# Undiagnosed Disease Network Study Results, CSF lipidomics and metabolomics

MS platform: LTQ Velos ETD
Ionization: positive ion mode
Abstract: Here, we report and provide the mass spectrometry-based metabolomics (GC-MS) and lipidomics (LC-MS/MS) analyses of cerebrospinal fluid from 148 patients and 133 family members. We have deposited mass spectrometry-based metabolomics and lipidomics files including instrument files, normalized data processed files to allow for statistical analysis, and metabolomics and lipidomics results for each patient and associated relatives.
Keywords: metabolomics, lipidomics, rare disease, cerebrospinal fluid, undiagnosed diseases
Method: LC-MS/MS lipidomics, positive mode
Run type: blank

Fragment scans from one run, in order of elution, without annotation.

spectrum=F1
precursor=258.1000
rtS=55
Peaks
241.095   999 | 98.924   692
240.105   410 | 220.834   256
182.031   138 | 171.977   110
186.012   102 | 128.130   98
198.216   84 | 143.111   58
201.180   54 | 111.045   54
212.144   51 | 167.918   45

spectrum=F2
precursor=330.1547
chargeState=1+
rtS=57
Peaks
207.073   999 | 186.010   262
313.168   199 | 258.182   121
312.356   116 | 244.950   100
272.052   81 | 208.944   79
259.194   57 | 111.063   54
213.112   52 | 164.960   51
268.286   51 | 145.055   47
271.206   46 | 254.016   44
295.100   42

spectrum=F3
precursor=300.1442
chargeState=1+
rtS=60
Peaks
282.179   999 | 283.143   918
254.175   316 | 240.152   199
240.962   164 | 168.126   133
280.905   111 | 138.105   96
216.112   85 | 114.032   78
258.948   76 | 179.096   71
272.126   61 | 141.073   61
165.107   60 | 97.048   51
198.106   45 | 237.153   44
147.058   43

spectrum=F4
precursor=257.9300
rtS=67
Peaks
241.242   999 | 99.055   426
240.236   351 | 223.177   235
217.224   228 | 185.117   119
198.230   91 | 188.016   87
137.061   80 | 184.200   79
213.230   77 | 93.090   76
65.023   65 | 214.950   62
212.151   61 | 138.107   54
210.105   53 | 211.078   52
69.010   52 | 197.191   46

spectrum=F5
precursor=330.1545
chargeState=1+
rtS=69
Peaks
330.155   999 | 186.058   180
145.104   101 | 258.098   21
207.124   12

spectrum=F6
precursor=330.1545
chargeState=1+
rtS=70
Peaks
207.010   999 | 186.160   383
313.115   274 | 312.255   220
272.150   194 | 145.081   148
269.195   119 | 284.263   92
184.103   83 | 270.052   81
256.129   80 | 266.998   74
271.249   66 | 295.165   59
293.995   58 | 306.734   58
288.958   52 | 207.868   52
289.925   46 | 258.082   44

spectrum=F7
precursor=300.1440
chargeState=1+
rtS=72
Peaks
283.223   999 | 282.258   779
243.162   211 | 240.297   172
265.179   151 | 196.120   131
123.029   98 | 195.177   96
223.271   80 | 114.105   77
251.024   69 | 213.112   69
255.232   66 | 241.228   58
184.118   57 | 258.157   54
218.116   53 | 242.273   45

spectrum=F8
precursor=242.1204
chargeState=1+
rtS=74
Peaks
224.201   999 | 201.061   281
225.259   206 | 198.213   158
174.156   132 | 104.925   121
172.167   113 | 137.151   100
172.935   79 | 171.030   67
156.169   60 | 197.194   56
141.178   51 | 126.057   46
168.211   45 | 160.025   43
223.098   42

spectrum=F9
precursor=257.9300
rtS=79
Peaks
241.106   999 | 240.154   859
216.866   458 | 98.975   287
239.055   249 | 235.059   169
198.233   145 | 223.274   98
221.797   60 | 225.005   59
162.083   57 | 121.984   57
133.002   54 | 115.031   53
212.257   53 | 175.133   49
165.051   48 | 196.878   46
140.070   45 | 213.931   42

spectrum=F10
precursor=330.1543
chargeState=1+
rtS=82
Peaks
330.159   999 | 207.024   775
186.125   228 | 272.159   133
313.171   131 | 295.088   106
271.012   83 | 258.213   79
255.877   62 | 312.226   59
253.065   54 | 289.276   41
311.272   40 | 144.920   40
196.999   39 | 270.130   39
254.242   36 | 207.862   35
267.009   31

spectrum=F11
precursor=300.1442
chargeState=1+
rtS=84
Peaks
283.089   999 | 282.169   562
240.233   215 | 242.235   172
205.244   85 | 218.052   85
241.205   81 | 225.226   80
165.036   76 | 193.146   74
97.129   56 | 226.207   53
283.745   50 | 274.099   46
202.810   45 | 258.252   41
138.998   40

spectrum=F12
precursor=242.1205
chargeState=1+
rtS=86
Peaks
224.247   999 | 225.219   647
181.966   556 | 207.216   216
138.986   148 | 214.091   127
201.025   109 | 170.216   101
210.096   99 | 172.116   98
206.246   89 | 208.185   86
168.109   67 | 154.180   66
164.105   64 | 153.082   63
198.081   60 | 142.108   58
140.065   51 | 166.006   51
169.176   50 | 184.038   49

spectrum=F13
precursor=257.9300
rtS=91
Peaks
241.189   999 | 240.142   877
98.938   359 | 216.975   183
221.051   137 | 238.267   111
198.172   102 | 216.205   86
204.974   80 | 239.078   76
194.151   76 | 186.057   71
153.124   70 | 184.196   70
111.116   63 | 197.046   59
127.098   59 | 198.867   56
182.041   47 | 159.974   41
59.007   41

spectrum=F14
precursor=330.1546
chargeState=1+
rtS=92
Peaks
207.201   999 | 186.123   439
313.035   191 | 312.111   112
216.081   100 | 272.201   93
145.013   92 | 268.227   85
213.265   66 | 258.124   66
256.197   50 | 212.209   48
266.869   47 | 255.154   45
187.049   44 | 285.184   41

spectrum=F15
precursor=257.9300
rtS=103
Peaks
241.115   999 | 240.171   617
216.956   311 | 98.990   191
239.162   153 | 168.089   147
198.142   94 | 142.012   89
186.176   84 | 195.942   70
222.076   59 | 195.193   58
199.071   57 | 123.159   51
187.139   49 | 175.116   48
223.226   44 | 74.065   41
211.163   41

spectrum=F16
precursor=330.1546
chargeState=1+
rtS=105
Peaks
207.055   999 | 186.112   353
313.177   333 | 272.222   171
312.230   153 | 145.150   77
254.846   63 | 289.258   58
295.305   47 | 213.158   42

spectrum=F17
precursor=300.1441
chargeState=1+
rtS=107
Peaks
283.078   999 | 282.157   711
240.135   135 | 240.996   125
254.321   125 | 236.960   124
211.016   124 | 170.034   115
164.940   114 | 227.226   97
256.798   96 | 193.195   91
292.269   88 | 175.057   76
136.877   63 | 168.093   62
200.026   60 | 114.014   55
201.150   55 | 112.961   51
270.186   50 | 247.257   48

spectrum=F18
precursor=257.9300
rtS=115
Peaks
241.119   999 | 216.879   362
98.960   343 | 136.922   252
223.048   186 | 239.282   173
183.793   152 | 170.075   145
161.932   109 | 199.213   100
234.832   91 | 247.914   89
127.154   88 | 186.921   80
228.241   78 | 168.159   78
226.221   55 | 208.991   54
140.105   51 | 139.041   45
96.126   41

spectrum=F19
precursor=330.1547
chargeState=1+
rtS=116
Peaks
207.059   999 | 313.209   276
185.937   268 | 312.331   249
272.231   143 | 270.262   132
258.145   121 | 145.052   89
288.175   75 | 227.271   74
165.193   65 | 301.193   63
245.140   63 | 169.107   51
269.241   49 | 124.120   48
271.215   47 | 289.160   42
155.139   42 | 294.296   41

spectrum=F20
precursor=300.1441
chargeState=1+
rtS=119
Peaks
283.086   999 | 282.221   872
240.932   289 | 209.189   149
226.054   140 | 254.220   120
258.910   103 | 123.107   96
212.018   95 | 191.108   84
265.240   60 | 213.111   57
249.007   56 | 253.233   55
222.075   55 | 255.013   52
182.136   51 | 168.013   48
264.262   44 | 240.079   43

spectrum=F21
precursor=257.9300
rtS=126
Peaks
241.147   999 | 240.141   440
216.808   321 | 239.211   248
99.066   203 | 222.876   182
158.095   145 | 215.180   113
132.033   110 | 167.109   92
87.038   88 | 197.017   84
170.004   83 | 228.957   81
129.001   80 | 125.131   67
177.973   59 | 248.758   58
138.112   57 | 195.022   54
88.965   50 | 213.250   47

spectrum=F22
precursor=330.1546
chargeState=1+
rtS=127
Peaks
330.155   999 | 186.058   127
145.104   76 | 258.097   15
207.124   13 | 267.883   9
165.114   6 | 250.953   6
249.872   6

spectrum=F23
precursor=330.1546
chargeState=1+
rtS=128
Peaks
207.188   999 | 313.251   446
312.380   191 | 186.101   188
271.175   167 | 286.252   106
145.151   101 | 284.277   95
270.074   81 | 295.282   74
303.108   67 | 269.110   61
254.941   60 | 288.292   58
272.155   58 | 241.271   54
187.014   53 | 232.279   52
302.210   50 | 208.923   48
158.103   45 | 165.207   42

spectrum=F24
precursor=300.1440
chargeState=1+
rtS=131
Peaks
283.202   999 | 282.230   841
225.188   224 | 151.140   220
272.137   166 | 258.103   147
240.128   145 | 168.060   124
106.139   117 | 241.071   116
255.070   110 | 219.994   106
113.894   98 | 254.124   94
98.946   82 | 171.170   80
268.239   73 | 117.003   69
180.906   61 | 199.940   60
127.012   58 | 200.927   55

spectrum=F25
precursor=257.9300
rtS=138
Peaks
241.193   999 | 240.162   500
189.940   169 | 217.010   143
99.016   119 | 193.191   104
222.164   79 | 171.002   76
172.096   75 | 211.270   54
225.205   54 | 182.111   50
155.133   49 | 138.007   44
101.017   41

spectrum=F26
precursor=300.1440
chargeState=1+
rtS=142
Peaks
282.234   999 | 283.211   960
168.088   185 | 240.102   145
123.112   141 | 114.066   139
136.936   80 | 134.992   77
163.172   73 | 169.117   64
193.174   50 | 226.030   49
258.326   48 | 110.014   45
156.141   43

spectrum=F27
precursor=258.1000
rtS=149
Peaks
241.163   999 | 240.245   407
216.117   89 | 156.193   84
222.141   75 | 187.096   72
199.081   68 | 169.123   60
212.938   59 | 216.958   50
215.156   46 | 198.014   44
230.150   42

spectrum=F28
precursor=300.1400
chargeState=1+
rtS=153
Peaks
283.121   999 | 164.800   369
240.972   270 | 282.147   222
193.099   123 | 269.243   95
170.077   92 | 286.338   88
147.009   72 | 242.060   61
122.148   50 | 240.279   47
207.248   47 | 256.203   47
95.064   46 | 119.082   46
268.153   45 | 168.017   43
259.173   41

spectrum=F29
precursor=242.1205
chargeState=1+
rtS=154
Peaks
224.157   999 | 225.136   791
182.060   524 | 200.153   358
196.123   286 | 169.128   201
206.112   173 | 154.064   166
130.139   123 | 128.085   115
200.942   114 | 216.178   105
151.999   83 | 228.136   83
212.011   80 | 182.872   78
101.095   76 | 109.955   74
184.079   65 | 197.980   54

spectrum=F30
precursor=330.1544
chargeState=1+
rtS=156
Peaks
207.114   999 | 313.089   213
272.138   206 | 312.213   187
249.058   117 | 267.286   105
247.925   97 | 288.939   92
263.032   78 | 138.039   74
145.190   73 | 256.109   72
258.101   71 | 255.117   69
244.889   55 | 274.999   46
124.017   45 | 271.226   43
254.225   42 | 208.998   41

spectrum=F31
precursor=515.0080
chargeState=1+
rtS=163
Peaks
186.995   999 | 268.998   457
104.992   330

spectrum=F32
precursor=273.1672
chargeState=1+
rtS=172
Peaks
255.081   999 | 256.161   579
241.202   412 | 208.975   352
245.235   274 | 231.101   251
213.029   241 | 199.134   210
123.987   174 | 149.134   157
215.047   154 | 169.116   117
230.146   104 | 171.139   103
244.055   102 | 134.897   76
157.085   72 | 145.092   68
189.088   64 | 161.070   63
225.168   58 | 231.963   53

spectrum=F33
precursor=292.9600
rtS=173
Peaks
128.953   999 | 186.911   114
234.917   75 | 226.904   51

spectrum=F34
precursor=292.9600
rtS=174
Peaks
275.209   999 | 251.109   310
235.090   257 | 233.158   202
257.237   200 | 101.039   151
239.272   140 | 211.109   136
250.190   132 | 276.126   128
179.080   103 | 274.340   97
265.241   97 | 153.063   92
121.024   87 | 149.158   83
247.231   82 | 243.266   76
194.192   74 | 127.006   72
163.093   68 | 122.982   66

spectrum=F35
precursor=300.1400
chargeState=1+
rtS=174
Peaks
165.037   999 | 282.149   778
282.944   270 | 250.186   127
85.001   120 | 97.096   92
114.084   88 | 124.161   80
158.985   52 | 207.087   48
255.239   48 | 97.947   48
106.999   48 | 264.082   43
223.103   42 | 240.928   41

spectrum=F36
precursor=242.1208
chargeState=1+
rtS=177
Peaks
224.142   999 | 225.152   936
181.943   633 | 97.948   379
214.768   364 | 199.177   306
184.908   286 | 183.194   282
186.977   265 | 210.097   226
142.141   207 | 209.075   192
154.004   187 | 200.925   178
205.183   165 | 156.046   158
95.013   143 | 137.958   140
206.102   136 | 140.098   125
180.140   116 | 206.978   106

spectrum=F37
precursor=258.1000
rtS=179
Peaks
241.134   999 | 240.305   558
217.042   428 | 98.981   393
85.092   157 | 188.099   147
165.177   77 | 160.031   71
129.023   66 | 145.135   55
111.090   55 | 200.037   51
178.914   50 | 200.934   41

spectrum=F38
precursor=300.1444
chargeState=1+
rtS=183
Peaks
282.973   999 | 282.054   475
254.138   137 | 245.224   120
240.055   98 | 241.144   76
138.901   69 | 109.120   56
243.158   56 | 212.195   51
264.249   50 | 265.196   46
258.118   44 | 280.090   41

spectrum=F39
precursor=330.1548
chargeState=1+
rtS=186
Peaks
207.112   999 | 186.035   273
313.153   239 | 312.200   208
244.929   179 | 272.202   170
165.096   121 | 295.266   99
271.163   99 | 266.911   92
268.295   87 | 269.311   82
256.296   75 | 258.182   70
206.088   63 | 169.025   59
277.279   54 | 187.229   51
285.252   43 | 145.017   43
289.172   42

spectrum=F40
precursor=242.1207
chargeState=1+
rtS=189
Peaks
224.181   999 | 181.997   573
225.086   474 | 225.951   392
86.025   239 | 195.054   146
181.178   146 | 154.027   125
122.941   112 | 200.137   110
178.168   110 | 179.228   107
156.925   102 | 214.137   92
183.064   84 | 166.087   84
171.962   80 | 196.132   76
121.126   54 | 199.192   49
100.097   48 | 197.065   45

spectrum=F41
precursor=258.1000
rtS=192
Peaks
241.127   999 | 98.957   657
240.041   410 | 216.864   367
223.058   195 | 198.132   170
230.170   141 | 172.012   135
168.198   120 | 202.137   115
212.130   105 | 186.208   92
104.018   86 | 165.047   74
217.934   70 | 154.048   68
228.187   57 | 121.993   54
215.925   52 | 148.051   49
178.810   44

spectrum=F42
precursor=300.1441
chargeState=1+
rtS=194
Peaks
282.984   999 | 282.034   575
123.007   97 | 95.120   95
212.110   94 | 181.067   91
203.157   62 | 226.075   61
153.099   56 | 164.153   51
265.735   51 | 179.096   50
181.930   49 | 164.957   47
168.151   42 | 259.014   42
106.139   40

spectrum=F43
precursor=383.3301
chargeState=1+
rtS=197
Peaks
365.108   999 | 284.906   187
366.191   138 | 322.884   135
157.114   105 | 121.008   60
257.224   59 | 247.262   57
107.099   56 | 175.217   49
135.102   48 | 201.191   40

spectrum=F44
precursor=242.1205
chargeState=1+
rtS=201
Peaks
225.267   999 | 224.100   957
226.148   638 | 182.144   411
200.045   236 | 197.207   176
199.173   148 | 151.044   146
183.091   144 | 201.005   138
185.017   133 | 128.069   130
112.111   129 | 141.077   128
125.101   125 | 178.151   86
154.025   80 | 169.105   78
240.057   73 | 216.179   68
211.756   65 | 98.092   58

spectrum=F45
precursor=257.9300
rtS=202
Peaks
241.142   999 | 240.167   974
217.039   676 | 187.188   320
239.197   302 | 198.084   264
106.068   215 | 124.914   215
225.876   162 | 98.962   154
215.134   143 | 104.136   143
169.061   140 | 168.023   134
194.109   133 | 111.117   131
151.959   129 | 173.056   120
204.930   110 | 184.012   98
186.061   96 | 228.146   92

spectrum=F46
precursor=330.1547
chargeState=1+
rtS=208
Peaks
206.919   999 | 313.145   260
186.038   203 | 268.237   180
272.205   147 | 245.038   90
145.029   90 | 312.129   75
271.062   69 | 295.237   61
321.944   57 | 270.117   55
187.111   53 | 315.256   44
231.040   44

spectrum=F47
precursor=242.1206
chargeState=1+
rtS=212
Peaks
224.188   999 | 181.998   558
225.132   534 | 186.056   353
185.036   200 | 201.054   185
184.097   175 | 181.051   165
167.902   158 | 210.045   130
123.980   108 | 167.091   101
141.928   94 | 189.106   73
146.013   67 | 169.084   67
127.992   66 | 105.984   61
219.262   61 | 197.150   58
145.008   55 | 198.935   44

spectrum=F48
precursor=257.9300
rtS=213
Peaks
241.146   999 | 216.860   775
240.196   646 | 239.278   459
99.053   175 | 201.119   161
230.133   113 | 200.139   97
183.113   95 | 215.124   80
238.176   61 | 155.040   58
95.088   52 | 225.175   50
177.086   50 | 147.032   49
182.004   42 | 169.104   42
174.057   41 | 234.953   41

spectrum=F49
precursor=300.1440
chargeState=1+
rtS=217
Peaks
283.053   999 | 282.129   751
241.150   357 | 243.194   247
164.858   220 | 168.013   210
123.067   199 | 256.116   153
268.005   135 | 127.012   134
258.063   116 | 137.061   97
212.108   92 | 140.074   74
242.122   74 | 224.126   73
110.068   65 | 209.059   65
253.059   57 | 187.129   54
122.031   47 | 229.239   47

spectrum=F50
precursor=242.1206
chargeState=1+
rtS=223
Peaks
225.172   999 | 182.076   559
199.870   528 | 186.218   265
223.758   260 | 215.112   158
154.184   149 | 200.936   109
195.768   104 | 182.951   100
207.861   90 | 139.008   70
226.089   68 | 110.127   62
140.006   62 | 207.029   54

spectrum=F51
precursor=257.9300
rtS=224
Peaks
241.028   999 | 240.180   860
257.933   609 | 215.051   274
167.992   245 | 98.907   216
239.011   204 | 165.137   185
214.198   184 | 134.975   181
216.973   176 | 101.008   142
184.026   138 | 175.098   120
125.014   108 | 141.104   107
223.117   105 | 137.050   95
128.994   76 | 200.065   76
198.996   70 | 197.796   65

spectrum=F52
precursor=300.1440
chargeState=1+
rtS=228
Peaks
283.153   999 | 282.160   701
240.802   321 | 223.028   160
125.100   149 | 200.014   126
254.263   113 | 123.120   106
179.174   98 | 186.120   97
258.294   91 | 238.083   79
268.173   76 | 198.119   70
167.919   69 | 286.092   68
212.196   55 | 176.098   54
160.918   52 | 139.126   51
164.867   44 | 188.174   43

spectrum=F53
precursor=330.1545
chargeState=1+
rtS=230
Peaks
207.065   999 | 312.178   268
313.177   263 | 268.221   180
186.066   151 | 269.252   139
272.035   126 | 253.932   107
288.972   92 | 252.929   80
256.108   79 | 251.959   76
271.134   71 | 254.989   54
244.924   42

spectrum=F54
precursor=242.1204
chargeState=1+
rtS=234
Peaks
182.158   999 | 224.005   623
225.188   533 | 199.937   211
206.214   194 | 207.150   152
122.926   144 | 210.162   120
180.991   61 | 126.032   61
113.064   61 | 109.046   60
167.186   53 | 121.090   52
96.093   50 | 201.042   47
69.088   46 | 211.886   42

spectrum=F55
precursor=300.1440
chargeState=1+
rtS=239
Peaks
282.148   999 | 283.131   832
240.197   326 | 254.112   190
216.141   129 | 113.999   119
206.058   110 | 183.140   110
165.120   102 | 284.121   94
258.920   94 | 195.081   90
99.095   89 | 168.005   78
121.075   71 | 179.851   70
272.829   66 | 149.041   60
226.148   56 | 106.072   56
223.032   55 | 264.121   48

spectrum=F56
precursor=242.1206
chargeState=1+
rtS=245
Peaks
224.268   999 | 181.921   699
225.250   601 | 199.901   320
201.185   223 | 197.947   184
130.116   178 | 206.074   176
124.143   168 | 153.992   149
222.239   128 | 140.981   120
214.262   115 | 196.224   110
139.907   98 | 199.177   70
184.206   67 | 182.827   57
210.761   45 | 172.153   40

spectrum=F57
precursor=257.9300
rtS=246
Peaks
241.151   999 | 240.156   778
216.945   458 | 196.965   240
230.012   218 | 215.989   175
186.003   152 | 135.136   144
215.186   134 | 98.863   131
137.022   126 | 156.183   117
239.098   116 | 213.265   115
197.981   104 | 228.873   96
145.035   94 | 128.073   85
141.117   79 | 71.069   71
184.180   53 | 144.027   50

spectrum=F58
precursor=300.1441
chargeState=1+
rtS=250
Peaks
283.147   999 | 282.205   534
167.972   155 | 226.119   153
111.020   126 | 231.846   112
244.142   111 | 258.219   90
199.228   85 | 254.190   75
210.000   74 | 228.283   70
284.065   69 | 105.003   66
174.119   64 | 127.959   61
240.114   58 | 265.232   55
139.075   40

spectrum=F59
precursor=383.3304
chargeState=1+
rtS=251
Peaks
365.220   999 | 322.978   247
284.987   167 | 238.999   126
366.319   109 | 157.182   68
337.118   67 | 213.101   63
295.213   57 | 247.245   55
163.169   54 | 135.030   52
179.186   52 | 81.118   51
164.972   50 | 189.175   47
95.090   46 | 175.003   44
341.106   44 | 137.018   43
107.112   42 | 123.161   41

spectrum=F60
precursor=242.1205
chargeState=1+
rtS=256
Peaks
224.226   999 | 181.902   657
196.096   472 | 210.066   247
206.249   218 | 199.081   217
166.148   216 | 123.056   212
81.069   201 | 141.983   175
197.182   172 | 200.100   162
185.226   125 | 189.998   125
184.180   123 | 114.083   106
213.208   96 | 183.096   81
178.932   76 | 178.094   71
131.998   49 | 168.999   46
